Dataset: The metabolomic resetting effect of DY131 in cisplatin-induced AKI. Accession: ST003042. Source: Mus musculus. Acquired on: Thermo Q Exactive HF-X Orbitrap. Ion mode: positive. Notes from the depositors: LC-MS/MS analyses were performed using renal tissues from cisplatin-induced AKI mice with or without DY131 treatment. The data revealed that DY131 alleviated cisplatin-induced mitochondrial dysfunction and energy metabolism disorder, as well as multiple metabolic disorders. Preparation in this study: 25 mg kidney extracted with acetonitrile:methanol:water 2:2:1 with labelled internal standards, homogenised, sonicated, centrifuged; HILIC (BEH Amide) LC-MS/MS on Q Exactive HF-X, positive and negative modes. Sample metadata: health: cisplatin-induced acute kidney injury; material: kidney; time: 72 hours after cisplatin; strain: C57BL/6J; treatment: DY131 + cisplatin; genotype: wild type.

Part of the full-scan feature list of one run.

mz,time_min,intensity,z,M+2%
806.6,0.65,6.8e7,1,27
810.6,0.65,1.2e7,1,18
834.6,0.65,9.5e6,1,-
832.6,0.65,7.8e6,1,-
830.6,0.65,7.3e6,1,-
768.6,0.65,6.9e6,1,22
766.6,0.65,4.5e6,1,-
804.5,0.65,2.0e6,1,-
814.6,0.65,1.9e6,-,-
764.6,0.65,1.8e6,-,-
774.5,0.65,1.6e6,1,25
778.6,0.65,1.5e6,1,-
184.1,0.65,1.2e6,-,-
750.5,0.65,9.1e5,-,-
772.5,0.65,7.3e5,1,-
782.6,0.67,2.3e7,1,-
748.5,0.67,1.1e6,1,-
752.6,0.67,4.4e5,-,-
784.6,0.68,8.7e6,1,-
122.1,0.73,2.4e6,-,-
385.3,0.74,3.1e6,1,3
122.1,0.79,3.8e6,-,-
337.3,0.79,3.4e6,1,-
339.3,0.79,1.2e6,-,-
104.1,0.80,2.0e6,-,-
87.1,0.82,5.3e5,-,-
173.1,0.83,7.3e5,1,-
134.1,0.85,7.5e5,-,-
90.1,0.86,1.5e6,-,-
175.1,0.86,6.0e5,-,-
812.6,0.91,6.9e5,-,-
125.1,0.92,5.5e6,-,-
194.1,0.92,6.0e5,-,-
108.1,0.94,7.7e6,-,-
316.3,0.96,6.9e5,1,-
288.3,0.99,2.5e6,1,-
134.1,1.00,5.2e6,-,-
164.1,1.00,4.0e6,1,-
145.0,1.00,1.4e6,-,-
123.1,1.02,5.6e8,1,-
786.6,1.02,6.3e6,1,-
744.6,1.02,2.2e6,1,-
119.1,1.02,2.2e6,-,-
80.0,1.02,1.0e6,-,-
274.3,1.02,7.9e5,-,-
96.0,1.02,7.0e5,-,-
246.2,1.02,5.8e5,-,-
733.6,1.02,5.5e5,-,-
127.1,1.02,4.8e5,-,-
758.6,1.03,2.2e7,1,-
760.6,1.03,8.0e6,1,-
816.6,1.03,4.8e6,1,-
814.6,1.03,1.5e6,-,-
854.6,1.03,1.3e6,1,-
120.1,1.03,1.2e6,-,-
741.5,1.03,6.0e5,-,-
818.6,1.05,9.6e6,1,22
577.5,1.05,1.3e6,1,-
756.6,1.05,1.1e6,-,-
832.6,1.06,3.8e6,1,-
734.6,1.06,3.2e6,1,12
130.1,1.06,1.8e6,-,-
834.6,1.08,4.0e6,1,-
790.6,1.09,2.3e6,1,-
792.6,1.11,2.9e7,1,17
830.6,1.11,2.8e6,1,-
732.6,1.11,1.1e6,-,-
774.5,1.12,1.5e6,1,27
750.5,1.12,6.8e5,1,-
86.1,1.15,4.3e5,-,-
778.6,1.17,5.1e5,1,-
111.1,1.26,9.2e6,-,-
101.1,1.26,4.7e5,-,-
110.1,1.27,7.8e5,-,-
87.1,1.27,5.7e5,-,-
101.1,1.30,4.1e5,-,-
814.6,1.35,7.5e5,-,-
147.1,1.35,6.8e5,-,-
772.5,1.38,4.9e5,-,-
282.3,1.39,3.2e6,1,-
300.3,1.39,2.4e6,1,-
112.1,1.39,4.9e5,-,-
778.6,1.39,4.3e5,-,-
153.1,1.42,1.3e6,-,-
74.1,1.44,4.1e5,-,-
280.3,1.45,2.0e6,1,-
791.6,1.50,7.8e5,-,-
795.6,1.51,1.1e6,-,-
161.1,1.51,7.8e5,-,-
804.5,1.51,6.1e5,-,-
250.1,1.54,3.4e6,1,-
298.1,1.59,3.8e6,1,-
136.1,1.59,1.2e6,1,-
791.6,1.63,5.9e5,-,-
87.1,1.68,6.8e5,-,-
101.1,1.78,5.1e5,-,-
724.5,1.80,1.0e6,-,-
795.6,1.81,9.3e5,-,-
128.1,1.83,5.3e5,-,-
147.0,1.83,4.6e5,-,-
